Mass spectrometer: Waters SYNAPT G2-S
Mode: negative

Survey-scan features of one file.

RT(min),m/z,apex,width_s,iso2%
19.04,207.144,1.0e3,289,-
19.04,136.901,6.9e2,221,-
19.04,505.310,6.6e2,78,-
19.04,441.282,5.3e2,341,-
19.04,351.211,5.0e2,239,-
19.04,441.183,3.9e2,76,-
19.04,239.070,3.8e2,35,-
19.09,128.045,9.3e2,261,-
19.09,116.931,8.8e2,165,-
19.09,212.915,6.3e2,99,-
19.09,151.049,5.0e2,277,-
19.09,667.470,4.3e2,224,-
19.14,296.887,8.4e2,177,-
19.14,156.903,8.4e2,136,-
19.14,307.190,7.2e2,232,-
19.14,161.901,6.1e2,180,-
19.19,949.590,1.3e3,157,-
19.24,204.945,2.1e3,87,-
19.24,162.901,1.4e3,133,-
19.24,202.944,1.2e3,72,-
19.24,159.902,1.0e3,116,-
19.24,206.947,7.9e2,90,-
19.24,237.114,4.7e2,32,-
19.24,172.949,4.2e2,107,-
19.29,102.968,1.6e3,194,-
19.29,201.946,1.2e3,90,-
19.29,170.952,1.1e3,197,-
19.29,160.900,1.0e3,139,-
19.29,198.947,9.8e2,116,-
19.29,203.946,9.3e2,69,-
19.29,202.036,7.6e2,219,-
19.29,200.945,7.0e2,72,-
19.29,164.902,6.3e2,177,-
19.37,384.923,3.8e3,17,-
19.37,238.934,3.4e3,154,-
19.37,452.903,3.2e3,17,-
19.37,306.915,2.4e3,93,-
19.37,520.882,2.3e3,17,-
19.37,374.894,1.4e3,32,-
19.37,588.861,1.4e3,17,-
19.37,604.831,1.1e3,17,-
19.37,510.854,1.1e3,26,-
19.37,442.875,1.1e3,23,-
19.37,240.931,1.0e3,184,-
19.37,308.911,9.4e2,20,-
19.37,400.896,7.6e2,17,-
19.37,578.833,6.7e2,64,-
19.37,104.965,6.6e2,110,-
19.37,656.840,6.1e2,17,-
19.37,292.983,5.8e2,23,-
19.37,646.813,5.7e2,20,-
19.37,360.964,5.4e2,38,-
19.37,264.934,5.3e2,23,-
19.37,594.807,5.1e2,17,-
19.37,730.766,4.4e2,26,-
19.37,265.950,4.3e2,61,-
19.37,458.848,4.3e2,52,-
19.37,333.931,3.8e2,26,-
19.42,248.961,1.3e4,20,-
19.42,112.996,1.2e4,23,8
19.42,316.943,8.0e3,17,-
19.42,180.980,5.4e3,20,-
19.42,468.875,1.2e3,17,-
19.42,310.926,1.1e3,20,-
19.42,536.854,1.1e3,17,-
19.42,157.020,9.4e2,26,-
19.42,378.906,9.3e2,23,-
19.42,332.915,8.4e2,17,-
19.42,446.886,4.2e2,15,-
19.42,526.826,4.0e2,84,-
19.42,186.936,4.0e2,12,-
19.42,552.829,3.8e2,14,-
19.47,242.945,2.1e3,23,-
19.47,226.969,1.1e3,17,-
19.47,362.930,4.6e2,12,-
19.52,1064.556,8.2e2,24,-
19.52,173.038,6.8e2,24,-
19.52,130.993,5.8e2,18,-
19.52,187.089,3.8e2,12,-
